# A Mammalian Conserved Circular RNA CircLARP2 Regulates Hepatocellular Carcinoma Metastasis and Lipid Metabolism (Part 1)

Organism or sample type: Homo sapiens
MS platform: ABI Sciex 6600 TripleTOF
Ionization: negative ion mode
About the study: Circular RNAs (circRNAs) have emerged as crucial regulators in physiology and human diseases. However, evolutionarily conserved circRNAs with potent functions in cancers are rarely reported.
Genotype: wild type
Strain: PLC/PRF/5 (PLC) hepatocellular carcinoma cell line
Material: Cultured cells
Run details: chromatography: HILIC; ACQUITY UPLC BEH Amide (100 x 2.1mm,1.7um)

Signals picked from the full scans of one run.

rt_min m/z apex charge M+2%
11.43 1440.8968 3.1e5 1 -
11.43 836.5065 2.8e5 1 -
11.43 1444.0935 2.7e5 1 -
11.45 1470.0967 9.9e5 1 -
11.45 1512.1429 4.4e5 1 -
11.45 1130.7619 4.0e5 1 -
11.45 797.5929 2.3e5 - -
11.45 255.2335 2.0e5 - -
11.45 784.4933 1.9e5 - -
11.45 1486.1312 1.8e5 - -
11.45 1520.1118 1.6e5 - -
11.47 1424.0519 7.8e5 1 60
11.47 798.5310 5.6e5 1 -
11.47 814.5127 1.9e5 - -
11.47 891.6835 1.7e5 - -
11.48 1458.0975 7.6e5 1 -
11.48 890.6336 6.3e5 1 -
11.48 436.2845 3.5e5 - -
11.48 880.5058 2.4e5 - -
11.50 700.8750 1.4e6 1 -
11.50 281.2494 1.2e6 1 -
11.50 217.8226 2.4e5 - -
11.50 622.5438 2.3e5 - -
11.50 418.2739 2.2e5 - -
11.50 824.5445 1.7e5 - -
11.51 1502.0965 6.6e5 1 104
11.51 1498.1549 3.2e5 - -
11.51 1474.0618 2.9e5 - -
11.51 1508.1176 2.8e5 1 57
11.53 818.5344 1.4e6 1 14
11.53 908.6426 1.4e6 1 17
11.53 788.5537 1.0e6 1 -
11.53 934.6578 4.8e5 1 -
11.53 718.5786 4.3e5 1 -
11.53 1528.1165 4.1e5 1 -
11.53 1478.9135 3.7e5 1 -
11.53 1450.0645 3.2e5 1 -
11.53 1367.8462 3.0e5 1 -
11.55 864.6153 1.2e6 1 -
11.55 844.5497 4.6e5 1 -
11.55 878.6315 4.3e5 1 -
11.55 726.9104 4.3e5 - -
11.55 1496.1331 3.3e5 - -
11.55 293.1768 2.4e5 - -
11.55 846.6186 1.9e5 - -
11.56 1462.1276 4.7e5 1 52
11.56 231.9320 4.4e5 - -
11.56 748.5783 2.5e5 - -
11.56 820.5903 2.4e5 - -
11.56 810.6070 2.1e5 - -
11.56 462.3011 1.5e5 - -
11.57 676.5305 1.4e6 1 -
11.57 1538.1546 5.2e5 1 -
11.57 1486.1802 4.3e5 1 -
11.57 856.5048 3.3e5 - -
11.57 767.5450 2.5e5 - -
11.57 1477.0801 2.5e5 - -
11.59 942.6916 8.0e5 1 -
11.59 1511.1896 4.4e5 1 -
11.59 874.5820 2.8e5 1 -
11.59 1499.1627 1.6e5 - -
11.61 897.6374 6.8e5 1 -
11.61 1564.1727 3.2e5 1 93
11.61 1556.1462 3.0e5 - -
11.61 1582.1484 1.5e5 - -
11.62 704.5494 1.1e6 1 -
11.62 1594.2074 6.9e5 1 49
11.62 916.6767 5.3e5 1 -
11.62 1541.1769 4.5e5 - -
11.62 923.6325 3.4e5 - -
11.64 1491.1561 5.0e5 - -
11.66 1617.2561 1.2e6 1 49
11.66 1591.2325 1.1e6 1 46
11.66 742.5782 7.9e5 1 -
11.66 1517.1731 4.6e5 1 -
11.66 1590.2060 4.3e5 - -
11.66 963.5715 3.3e5 - -
11.67 828.6179 1.1e6 - -
11.67 1249.8203 5.5e5 1 -
11.67 1542.1779 2.2e5 - -
11.67 916.5741 1.8e5 - -
11.69 1540.1678 5.3e5 - -
11.69 1688.2087 5.2e5 1 66
11.69 1715.2269 2.8e5 - -
11.69 960.6752 2.4e5 - -
11.69 1630.2285 1.7e5 - -
11.69 208.2797 1.3e5 - -
11.71 1672.2540 5.1e5 1 71
11.71 773.5357 3.7e5 - -
11.71 859.0965 3.3e5 - -
11.71 1604.2201 2.2e5 1 -
11.71 946.5891 1.9e5 - -
11.72 927.6179 7.8e5 - -
11.72 962.5713 7.6e5 - -
11.72 968.7063 6.4e5 1 -
11.72 822.5850 6.2e5 1 33
11.72 849.6006 3.4e5 - -
11.72 1578.2044 2.2e5 - -
11.72 727.5868 1.8e5 - -
11.72 861.6725 1.7e5 - -
